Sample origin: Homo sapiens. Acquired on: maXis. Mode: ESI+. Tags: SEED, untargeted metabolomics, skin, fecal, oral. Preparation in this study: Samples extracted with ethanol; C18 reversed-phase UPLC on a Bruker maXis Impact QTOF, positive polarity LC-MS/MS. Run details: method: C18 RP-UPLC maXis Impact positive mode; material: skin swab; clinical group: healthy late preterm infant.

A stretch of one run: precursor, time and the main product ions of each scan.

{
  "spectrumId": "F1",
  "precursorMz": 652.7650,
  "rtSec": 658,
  "peaks": {"99.0848": 32, "117.0895": 26, "203.0941": 41, "209.0342": 34, "247.0491": 34, "261.1396": 24, "337.1074": 999, "338.1112": 144, "339.1090": 49, "365.1511": 23, "425.1834": 24, "505.3457": 46, "563.3836": 36, "621.4351": 35, "648.4457": 29, "648.7789": 104, "649.1141": 386, "649.4451": 335, "649.7817": 147, "650.1163": 37}
}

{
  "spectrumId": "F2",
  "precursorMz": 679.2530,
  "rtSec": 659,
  "peaks": {"288.8841": 62, "290.8779": 36, "337.1081": 522, "338.1128": 125, "365.1388": 999, "366.1448": 264, "367.1460": 35, "677.4084": 64}
}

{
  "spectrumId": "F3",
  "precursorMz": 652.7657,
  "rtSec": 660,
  "peaks": {"115.0770": 27, "117.0929": 38, "175.0710": 26, "203.0954": 41, "232.1180": 42, "337.1067": 999, "338.1094": 188, "447.2858": 39, "563.3723": 36, "648.4383": 55, "648.7774": 72, "649.1133": 408, "649.4493": 213, "649.7857": 54, "650.1152": 48}
}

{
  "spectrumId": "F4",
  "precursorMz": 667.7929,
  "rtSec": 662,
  "peaks": {"117.0932": 29, "232.1140": 21, "351.2285": 21, "380.2532": 48, "389.2543": 31, "438.2834": 43, "438.7949": 35, "447.2805": 35, "466.3008": 22, "467.3110": 43, "496.8282": 25, "503.3211": 32, "505.3352": 22, "525.3456": 23, "525.8604": 22, "563.3751": 22, "621.4122": 27, "667.7914": 999}
}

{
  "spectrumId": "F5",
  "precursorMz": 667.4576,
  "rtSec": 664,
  "peaks": {"117.0906": 39, "175.1373": 25, "203.0993": 19, "273.1928": 17, "313.1983": 21, "380.2489": 51, "389.2527": 48, "409.2674": 53, "409.7682": 18, "438.2979": 24, "447.2976": 51, "448.3006": 18, "467.3123": 48, "467.8137": 25, "496.3325": 25, "505.3347": 39, "525.3600": 18, "554.3710": 23, "563.3808": 35, "583.3918": 19, "621.4254": 27, "667.4567": 999}
}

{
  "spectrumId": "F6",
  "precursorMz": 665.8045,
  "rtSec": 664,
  "peaks": {"117.0920": 542, "157.1014": 413, "203.0936": 518, "232.1156": 375, "313.1951": 450, "351.2261": 382, "380.2440": 709, "380.7488": 590, "389.2517": 535, "390.2638": 409, "409.2680": 488, "438.2896": 914, "438.7986": 525, "447.2943": 999, "467.3077": 416, "467.8164": 484, "496.3297": 740, "496.8361": 372, "505.3320": 436, "563.3756": 504, "621.4160": 484, "622.4140": 409}
}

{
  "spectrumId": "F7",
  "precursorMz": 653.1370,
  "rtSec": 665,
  "peaks": {"87.0445": 50, "108.0875": 126, "115.0760": 54, "117.0923": 53, "137.1064": 55, "157.1227": 60, "175.1336": 81, "186.1224": 26, "233.1772": 45, "291.2131": 27, "331.2081": 24, "337.1078": 999, "338.1097": 169, "339.1158": 38, "389.2563": 42, "447.2974": 71, "505.3355": 62, "563.3787": 65, "619.3981": 26, "621.4161": 59, "622.4297": 32, "649.7869": 25}
}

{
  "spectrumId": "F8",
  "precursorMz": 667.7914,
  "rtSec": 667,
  "peaks": {"117.0934": 18, "203.0941": 16, "233.1781": 14, "331.2078": 14, "351.2271": 14, "380.2463": 24, "380.7499": 17, "389.2511": 27, "409.2674": 39, "409.7738": 20, "438.2895": 48, "438.7869": 18, "447.2973": 42, "448.3013": 14, "467.3080": 33, "467.8151": 17, "505.3379": 28, "525.3528": 25, "563.3836": 33, "621.4238": 37, "622.4290": 13, "667.7916": 999}
}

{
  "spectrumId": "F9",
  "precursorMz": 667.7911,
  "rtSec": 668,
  "peaks": {"117.0918": 21, "157.1062": 12, "175.1339": 15, "186.1237": 14, "313.2015": 13, "331.2123": 14, "351.2269": 18, "380.2464": 29, "389.2528": 28, "409.2707": 42, "409.7743": 15, "438.2906": 34, "438.7933": 23, "447.2946": 36, "467.3103": 22, "496.3329": 24, "505.3342": 25, "525.3540": 15, "525.8558": 14, "563.3816": 28, "621.4247": 34, "667.7911": 999}
}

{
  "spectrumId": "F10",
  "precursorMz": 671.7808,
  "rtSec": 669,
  "peaks": {"249.0675": 30, "286.8863": 53, "307.1030": 22, "365.1436": 22, "481.2191": 22, "505.3364": 21, "563.3759": 22, "622.4339": 20, "667.7921": 116, "668.1266": 999, "668.4603": 883, "668.7947": 404, "669.1305": 137, "669.4662": 30, "669.8059": 21}
}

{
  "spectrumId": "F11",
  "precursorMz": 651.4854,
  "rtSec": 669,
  "peaks": {"87.0425": 71, "101.0990": 59, "108.0868": 246, "115.0768": 106, "117.0919": 215, "137.1067": 147, "157.1248": 55, "166.1321": 81, "175.1349": 203, "186.1252": 103, "233.1752": 115, "337.1074": 999, "338.1107": 209, "389.2526": 142, "447.3005": 109, "487.3286": 62, "505.3401": 153, "563.3777": 110, "648.1082": 116, "648.4448": 187, "648.7780": 146, "649.1166": 102}
}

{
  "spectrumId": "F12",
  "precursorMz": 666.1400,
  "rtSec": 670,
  "peaks": {"117.0923": 457, "157.1263": 310, "175.1360": 319, "186.1234": 487, "232.1160": 374, "313.1970": 350, "331.2102": 458, "351.2271": 518, "380.2496": 533, "389.2516": 747, "409.2701": 824, "409.7705": 431, "438.2898": 784, "438.7865": 405, "447.2938": 999, "467.3112": 744, "496.3315": 676, "505.3382": 746, "525.3562": 443, "563.3771": 934, "621.4193": 725, "622.4293": 394}
}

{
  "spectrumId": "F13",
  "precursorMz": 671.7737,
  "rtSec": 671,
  "peaks": {"174.0746": 21, "286.8876": 31, "305.0924": 23, "365.1465": 27, "447.2986": 22, "621.4166": 26, "667.4523": 21, "667.7905": 125, "668.1257": 999, "668.4610": 750, "668.7936": 378, "669.1301": 112, "669.4509": 30}
}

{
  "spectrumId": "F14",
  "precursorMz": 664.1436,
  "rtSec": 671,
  "peaks": {"117.0919": 540, "157.1072": 305, "175.1342": 381, "313.2001": 334, "351.2252": 350, "380.2477": 712, "380.7503": 314, "389.2541": 784, "409.2702": 820, "409.7699": 400, "438.2942": 678, "438.7880": 352, "447.2958": 999, "448.3027": 323, "467.3083": 883, "467.8155": 592, "496.3304": 566, "496.8361": 338, "505.3338": 590, "525.3488": 322, "563.3826": 534, "621.4235": 390}
}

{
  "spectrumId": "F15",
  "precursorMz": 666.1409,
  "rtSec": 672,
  "peaks": {"175.1362": 374, "186.1242": 392, "203.0953": 318, "313.2013": 366, "331.2136": 360, "371.2441": 394, "380.2454": 638, "389.2541": 774, "409.2711": 856, "409.7733": 321, "438.2920": 659, "438.7950": 407, "447.2940": 945, "448.2984": 367, "467.3102": 999, "467.8124": 677, "496.3317": 618, "505.3345": 620, "525.3550": 469, "563.3776": 567, "621.4166": 594, "622.4256": 319}
}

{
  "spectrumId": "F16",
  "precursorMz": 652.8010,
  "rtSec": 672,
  "peaks": {"87.0461": 50, "99.0808": 66, "108.0878": 160, "115.0782": 89, "117.0934": 200, "137.1080": 166, "157.1234": 89, "166.1294": 78, "175.1362": 162, "195.1515": 49, "215.1462": 51, "233.1760": 73, "313.1981": 52, "337.1066": 999, "338.1145": 147, "371.2456": 45, "389.2531": 110, "447.2923": 136, "448.3009": 44, "505.3368": 86, "563.3786": 95, "621.4188": 77}
}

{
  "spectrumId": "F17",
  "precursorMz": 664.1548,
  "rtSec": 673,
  "peaks": {"117.0925": 626, "313.2005": 392, "351.2242": 388, "371.2400": 415, "380.2495": 776, "380.7500": 453, "389.2514": 999, "409.2682": 998, "409.7727": 539, "429.2833": 394, "438.2903": 853, "438.7900": 469, "447.2941": 854, "467.3077": 646, "467.8132": 613, "496.3321": 611, "496.8352": 496, "505.3385": 861, "525.3517": 599, "525.8534": 426, "563.3840": 656, "621.4248": 712}
}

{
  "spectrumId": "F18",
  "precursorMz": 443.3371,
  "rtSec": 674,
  "peaks": {"179.0680": 57, "259.0351": 76, "315.0951": 87, "389.1725": 57, "399.2327": 84, "441.3192": 81, "443.3370": 999}
}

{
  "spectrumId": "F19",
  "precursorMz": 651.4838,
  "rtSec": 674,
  "peaks": {"87.0448": 41, "99.0828": 75, "108.0870": 134, "115.0758": 52, "117.0912": 146, "137.1079": 105, "157.1255": 88, "166.1282": 84, "175.1326": 83, "195.1554": 36, "233.1759": 59, "255.1592": 38, "337.1076": 999, "338.1118": 176, "389.2530": 67, "447.2946": 82, "505.3350": 91, "506.3475": 30, "563.3883": 48, "621.4193": 40, "648.0992": 72, "648.4421": 36}
}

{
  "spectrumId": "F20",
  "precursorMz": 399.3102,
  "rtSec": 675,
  "peaks": {"115.9640": 63, "116.9712": 95, "117.9632": 74, "352.6810": 165, "353.1844": 83, "399.3107": 999}
}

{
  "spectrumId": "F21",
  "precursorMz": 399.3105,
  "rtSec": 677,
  "peaks": {"115.9664": 64, "116.9733": 158, "118.9695": 55, "133.9722": 90, "163.0783": 55, "352.6750": 82, "399.3112": 999}
}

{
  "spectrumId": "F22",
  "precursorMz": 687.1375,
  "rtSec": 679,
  "peaks": {"115.0769": 30, "117.0955": 27, "175.1331": 43, "197.1171": 20, "313.2004": 28, "322.2048": 24, "337.1042": 40, "351.2283": 33, "380.2543": 27, "389.2546": 38, "409.2730": 91, "438.2986": 50, "447.2912": 28, "467.3102": 54, "496.3366": 34, "505.3335": 47, "525.3522": 20, "526.3589": 19, "563.3879": 37, "621.4253": 30, "679.4665": 50, "687.1373": 999}
}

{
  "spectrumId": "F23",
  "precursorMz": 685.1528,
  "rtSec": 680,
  "peaks": {"117.0912": 548, "186.1293": 416, "233.1786": 421, "244.1748": 343, "337.1049": 475, "380.2472": 435, "389.2518": 446, "409.2698": 999, "409.7719": 491, "438.2941": 767, "438.7857": 432, "447.2943": 464, "467.3112": 775, "467.8099": 481, "496.3334": 421, "496.8321": 346, "505.3344": 556, "516.3521": 435, "525.8574": 351, "621.4193": 680, "622.4297": 346, "679.4620": 451}
}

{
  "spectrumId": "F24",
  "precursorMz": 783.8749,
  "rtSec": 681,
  "peaks": {"99.0846": 79, "117.0935": 94, "233.1115": 51, "380.2453": 112, "438.7802": 66, "467.3081": 51, "496.3283": 78, "525.3536": 83, "525.8451": 57, "584.4016": 57, "612.4168": 55, "679.4647": 69, "737.5078": 53, "783.8757": 999}
}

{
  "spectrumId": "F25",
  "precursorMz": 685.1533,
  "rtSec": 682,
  "peaks": {"175.1332": 344, "186.1250": 330, "233.1781": 359, "313.2012": 334, "342.2205": 344, "351.2240": 500, "380.2483": 507, "389.2527": 340, "409.2695": 683, "409.7733": 341, "438.2912": 798, "438.7859": 422, "447.2970": 999, "448.3010": 338, "467.3131": 731, "467.8163": 466, "496.3319": 608, "496.8286": 537, "505.3332": 608, "563.3775": 573, "621.4216": 407, "679.4557": 541}
}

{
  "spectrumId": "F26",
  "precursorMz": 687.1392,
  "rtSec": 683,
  "peaks": {"175.1333": 13, "331.2115": 15, "380.2492": 33, "380.7512": 13, "389.2528": 34, "409.2697": 30, "409.7706": 15, "438.2886": 42, "447.2943": 31, "467.3129": 33, "467.8153": 20, "496.3302": 24, "496.8271": 12, "505.3358": 33, "506.3404": 12, "525.3567": 19, "554.8754": 16, "563.3781": 22, "621.4180": 30, "679.4590": 37, "680.4667": 12, "687.1392": 999}
}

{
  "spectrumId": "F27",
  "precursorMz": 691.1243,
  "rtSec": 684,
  "peaks": {"249.0677": 24, "261.1379": 29, "563.3817": 27, "679.4650": 36, "687.1395": 137, "687.4731": 999, "687.8069": 664, "687.9103": 32, "688.1414": 366, "688.4810": 99, "688.8112": 25}
}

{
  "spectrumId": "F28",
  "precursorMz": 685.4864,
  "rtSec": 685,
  "peaks": {"117.0926": 456, "175.1351": 452, "313.1986": 325, "351.2265": 495, "380.2470": 543, "389.2518": 768, "409.2687": 774, "409.7692": 574, "438.2897": 890, "438.7935": 393, "447.2958": 627, "467.3107": 999, "467.8134": 374, "496.3326": 646, "496.8343": 455, "505.3416": 827, "525.3557": 564, "525.8522": 367, "554.3726": 351, "563.3779": 830, "621.4206": 830, "679.4595": 630}
}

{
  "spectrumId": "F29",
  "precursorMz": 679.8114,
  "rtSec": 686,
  "peaks": {"186.1264": 97, "313.2003": 110, "331.2102": 84, "337.1074": 433, "338.1117": 78, "351.2291": 120, "365.1373": 999, "366.1438": 194, "380.2471": 101, "380.7500": 78, "389.2526": 110, "409.2692": 281, "438.2905": 239, "438.7925": 89, "447.2949": 158, "467.3119": 203, "467.8129": 85, "496.3318": 146, "496.8339": 91, "505.3409": 114, "525.3560": 140, "563.3823": 116}
}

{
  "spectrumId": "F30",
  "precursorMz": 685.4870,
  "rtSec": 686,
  "peaks": {"117.0949": 367, "313.2011": 325, "351.2277": 324, "380.2513": 700, "389.2512": 583, "409.2695": 760, "438.2915": 965, "438.7940": 494, "447.2936": 972, "467.3110": 974, "467.8122": 651, "496.3272": 477, "496.8348": 314, "505.3399": 712, "506.3419": 321, "525.3491": 553, "525.8534": 315, "554.3769": 451, "563.3773": 687, "621.4230": 684, "679.4656": 999, "680.4700": 382}
}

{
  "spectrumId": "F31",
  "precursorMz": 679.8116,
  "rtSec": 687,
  "peaks": {"117.0931": 113, "313.2027": 127, "331.2120": 98, "337.1066": 412, "338.1120": 114, "365.1384": 999, "366.1425": 207, "380.2489": 117, "389.2507": 223, "409.2693": 219, "409.7700": 107, "438.2887": 283, "438.7948": 102, "447.2943": 232, "467.3136": 208, "467.8143": 184, "496.3318": 155, "496.8318": 103, "505.3365": 153, "525.3495": 97, "563.3810": 138, "621.4226": 112}
}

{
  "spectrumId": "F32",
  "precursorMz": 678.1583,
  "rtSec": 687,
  "peaks": {"117.0927": 122, "157.1050": 112, "175.1334": 87, "337.1063": 454, "338.1140": 87, "351.2269": 108, "365.1380": 999, "366.1419": 200, "380.2480": 105, "380.7503": 84, "389.2527": 179, "409.2705": 268, "438.2874": 330, "438.7923": 92, "447.2917": 132, "467.3163": 241, "467.8101": 87, "496.3335": 168, "505.3346": 142, "525.3533": 86, "583.3915": 79, "621.4193": 103}
}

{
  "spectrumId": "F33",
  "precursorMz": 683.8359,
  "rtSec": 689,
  "peaks": {"117.0917": 390, "157.1038": 339, "175.1346": 327, "366.1384": 536, "371.2399": 277, "380.2467": 558, "380.7496": 339, "389.2518": 500, "409.2714": 734, "409.7708": 475, "438.2943": 735, "447.2950": 999, "467.3113": 726, "467.8155": 467, "496.3326": 709, "496.8320": 500, "505.3366": 620, "525.3528": 436, "554.3755": 378, "563.3810": 559, "621.4218": 718, "679.4584": 596}
}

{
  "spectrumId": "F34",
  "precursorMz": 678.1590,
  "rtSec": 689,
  "peaks": {"117.0924": 87, "175.1360": 92, "337.1060": 435, "338.1120": 115, "365.1378": 999, "366.1420": 209, "371.2425": 85, "380.2496": 170, "380.7469": 104, "389.2551": 115, "409.2679": 227, "409.7701": 101, "438.2894": 260, "438.7910": 148, "447.2969": 208, "467.3096": 187, "467.8106": 121, "496.3317": 189, "496.8337": 82, "505.3343": 107, "525.3511": 99, "563.3810": 92}
}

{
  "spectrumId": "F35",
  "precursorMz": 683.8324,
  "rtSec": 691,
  "peaks": {"117.0914": 397, "313.2005": 341, "351.2280": 483, "365.1380": 497, "366.1407": 340, "371.2468": 350, "380.2478": 709, "389.2536": 435, "409.2671": 838, "438.2898": 999, "438.7861": 634, "447.2945": 741, "467.3140": 766, "467.8149": 482, "496.3322": 521, "505.3350": 552, "525.3489": 379, "554.3741": 608, "563.3779": 447, "621.4195": 493, "679.4639": 761, "680.4625": 380}
}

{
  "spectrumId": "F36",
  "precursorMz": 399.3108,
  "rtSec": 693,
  "peaks": {"115.9641": 158, "116.9712": 66, "117.9608": 48, "135.9735": 60, "347.9961": 67, "399.3096": 999}
}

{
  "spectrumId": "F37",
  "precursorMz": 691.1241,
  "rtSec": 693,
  "peaks": {"117.0904": 24, "232.1143": 21, "686.8004": 25, "687.1360": 140, "687.4714": 999, "687.8076": 576, "688.1411": 317, "688.4784": 108, "688.8055": 46}
}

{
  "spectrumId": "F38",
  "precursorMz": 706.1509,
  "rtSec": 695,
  "peaks": {"157.1101": 33, "365.1388": 999, "366.1411": 195, "367.1476": 36, "380.7521": 39, "438.2899": 39, "447.2931": 27, "496.8368": 27, "505.3382": 43, "525.3436": 36, "621.4196": 44, "706.1526": 724}
}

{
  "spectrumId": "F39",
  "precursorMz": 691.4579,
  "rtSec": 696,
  "peaks": {"87.0459": 37, "202.0901": 29, "249.0629": 29, "307.1061": 33, "365.1251": 30, "505.3387": 44, "563.3764": 31, "621.4198": 82, "686.8047": 33, "687.1381": 35, "687.4722": 158, "687.8057": 999, "688.0311": 31, "688.1403": 578, "688.4730": 157, "688.8090": 74}
}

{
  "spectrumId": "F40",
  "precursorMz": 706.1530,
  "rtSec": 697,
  "peaks": {"117.0926": 48, "157.1023": 35, "175.1371": 36, "273.1966": 28, "351.2244": 37, "365.1385": 909, "366.1416": 136, "380.2438": 48, "389.2565": 68, "409.2683": 53, "409.7708": 46, "437.2850": 43, "438.2902": 43, "447.2974": 39, "467.3125": 42, "468.3152": 31, "496.3315": 48, "505.3365": 50, "583.3956": 29, "621.4229": 36, "679.4679": 96, "706.1511": 999}
}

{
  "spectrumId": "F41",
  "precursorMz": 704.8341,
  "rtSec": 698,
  "peaks": {"175.1342": 54, "186.1253": 56, "365.1384": 999, "366.1375": 141, "380.2510": 93, "389.2480": 70, "390.2549": 48, "400.2639": 47, "409.2676": 69, "409.7788": 49, "429.2833": 51, "438.2908": 99, "447.2930": 65, "467.3103": 166, "496.3310": 105, "505.3302": 96, "525.3416": 58, "554.3761": 59, "554.8764": 46, "563.3681": 76, "621.4192": 68, "679.4622": 63}
}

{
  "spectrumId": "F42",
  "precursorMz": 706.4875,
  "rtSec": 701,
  "peaks": {"117.0917": 28, "351.2261": 16, "365.1382": 226, "366.1362": 27, "380.2486": 34, "389.2537": 32, "409.2649": 45, "409.7689": 18, "438.2900": 49, "438.7878": 18, "447.2952": 26, "467.3098": 33, "467.8095": 34, "496.3262": 47, "505.3322": 22, "525.3478": 27, "554.3712": 20, "563.3791": 27, "621.4169": 29, "622.4271": 18, "679.4517": 28, "706.4837": 999}
}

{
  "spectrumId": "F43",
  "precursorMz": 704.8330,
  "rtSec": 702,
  "peaks": {"117.0925": 201, "186.1258": 129, "233.1776": 108, "313.2000": 121, "322.2018": 102, "342.2240": 97, "365.1383": 999, "380.2459": 155, "409.2695": 375, "409.7715": 145, "438.2870": 327, "438.7896": 122, "447.2918": 231, "467.3100": 198, "467.8112": 151, "496.3311": 163, "496.8304": 99, "505.3384": 126, "525.3517": 167, "563.3806": 149, "621.4267": 149, "679.4625": 190}
}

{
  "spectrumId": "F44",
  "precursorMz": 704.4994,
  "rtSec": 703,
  "peaks": {"117.0921": 120, "351.2267": 148, "365.1358": 999, "366.1406": 121, "380.2523": 167, "389.2524": 227, "409.2691": 265, "409.7637": 123, "438.2921": 259, "438.7949": 129, "447.2944": 244, "467.3134": 247, "467.8112": 105, "496.3295": 191, "496.8314": 179, "505.3361": 200, "525.3500": 109, "525.8513": 194, "554.3760": 141, "563.3748": 194, "621.4250": 172, "679.4664": 198}
}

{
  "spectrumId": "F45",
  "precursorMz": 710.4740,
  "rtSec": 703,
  "peaks": {"365.1361": 327, "366.1386": 76, "367.1398": 22, "706.4807": 126, "706.8182": 999, "707.1537": 659, "707.4856": 330, "707.8253": 83}
}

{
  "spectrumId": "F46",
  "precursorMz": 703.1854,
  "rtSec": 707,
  "peaks": {"117.0924": 325, "313.1973": 267, "351.2231": 322, "365.1373": 999, "380.2452": 445, "389.2523": 402, "409.2677": 710, "409.7685": 369, "438.2926": 692, "438.7903": 377, "447.2939": 585, "467.3085": 709, "467.8091": 334, "496.3326": 670, "505.3384": 416, "525.3536": 685, "525.8552": 338, "554.3701": 262, "554.8737": 264, "563.3823": 352, "621.4186": 487, "679.4634": 563}
}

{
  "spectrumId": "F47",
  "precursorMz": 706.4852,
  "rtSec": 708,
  "peaks": {"117.0913": 25, "175.1339": 20, "351.2267": 15, "365.1375": 86, "366.1402": 25, "380.2472": 25, "380.7481": 17, "389.2534": 22, "409.2643": 33, "438.2885": 39, "438.7936": 19, "447.2974": 27, "467.3116": 42, "496.3286": 28, "496.8340": 20, "505.3373": 14, "525.3467": 18, "554.3746": 18, "563.3769": 24, "621.4169": 25, "679.4606": 27, "706.4849": 999}
}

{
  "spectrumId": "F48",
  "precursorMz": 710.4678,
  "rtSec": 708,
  "peaks": {"365.1382": 202, "366.1427": 49, "706.1542": 26, "706.4832": 146, "706.8193": 999, "707.1528": 723, "707.4866": 312, "707.8212": 120, "708.1464": 30}
}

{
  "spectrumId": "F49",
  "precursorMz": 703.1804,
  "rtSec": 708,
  "peaks": {"117.0911": 330, "313.2015": 282, "351.2263": 405, "365.1371": 999, "380.2488": 490, "380.7504": 286, "389.2534": 501, "409.2690": 681, "409.7683": 357, "438.2906": 637, "438.7916": 500, "447.2961": 740, "467.3095": 735, "467.8128": 295, "496.3295": 375, "496.8302": 355, "505.3359": 534, "525.3519": 489, "554.3769": 297, "563.3774": 356, "621.4238": 308, "679.4567": 455}
}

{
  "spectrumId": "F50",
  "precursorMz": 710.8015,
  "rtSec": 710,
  "peaks": {"247.0532": 22, "249.0635": 39, "261.1336": 24, "365.1381": 306, "366.1414": 153, "367.1399": 32, "447.2915": 25, "680.4663": 24, "706.8222": 183, "707.0678": 25, "707.1528": 999, "707.4883": 679, "707.8224": 174, "708.1575": 79, "710.8047": 21}
}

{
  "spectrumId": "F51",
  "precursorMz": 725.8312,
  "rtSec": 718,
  "peaks": {"177.1201": 24, "380.2381": 32, "438.2871": 35, "447.2966": 52, "467.3071": 64, "495.3245": 27, "496.3273": 23, "525.8535": 23, "603.4167": 32, "679.4401": 27, "725.8312": 999}
}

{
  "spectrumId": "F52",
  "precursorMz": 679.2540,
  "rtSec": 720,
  "peaks": {"190.9000": 40, "288.8799": 35, "290.8727": 28, "337.1068": 616, "338.1074": 106, "365.1367": 999, "366.1408": 353, "677.4102": 130}
}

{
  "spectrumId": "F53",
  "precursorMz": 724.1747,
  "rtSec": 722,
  "peaks": {"157.1056": 389, "186.1263": 445, "409.2761": 359, "438.2840": 999, "447.2925": 329, "467.3075": 506, "525.3552": 700, "525.8576": 459, "554.3818": 333, "679.4710": 489}
}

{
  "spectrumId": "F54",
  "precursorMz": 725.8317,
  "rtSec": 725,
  "peaks": {"186.1252": 18, "371.1732": 12, "389.2506": 18, "438.2871": 19, "438.7905": 12, "447.2971": 28, "467.3103": 18, "467.8163": 13, "496.3333": 12, "564.3851": 13, "679.4673": 12, "725.8320": 999}
}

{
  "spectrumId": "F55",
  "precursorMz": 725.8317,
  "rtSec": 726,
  "peaks": {"115.0688": 10, "175.1359": 12, "313.2027": 11, "351.2267": 11, "380.2456": 14, "389.2555": 12, "409.2688": 12, "438.2905": 13, "438.7904": 14, "447.2953": 11, "467.3065": 11, "496.8253": 13, "505.3448": 12, "525.3551": 12, "563.3797": 13, "621.4150": 20, "725.8307": 999}
}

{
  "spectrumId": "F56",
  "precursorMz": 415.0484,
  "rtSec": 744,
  "peaks": {"105.0344": 317, "149.0603": 999, "150.0633": 94, "150.9854": 102, "168.9947": 59, "176.9999": 37, "194.9756": 38, "195.0113": 118, "212.9866": 108, "220.9932": 26, "230.9972": 54, "239.0004": 206, "257.0110": 28, "265.0174": 29, "266.9944": 22, "283.0266": 291, "284.0330": 28, "415.0425": 25}
}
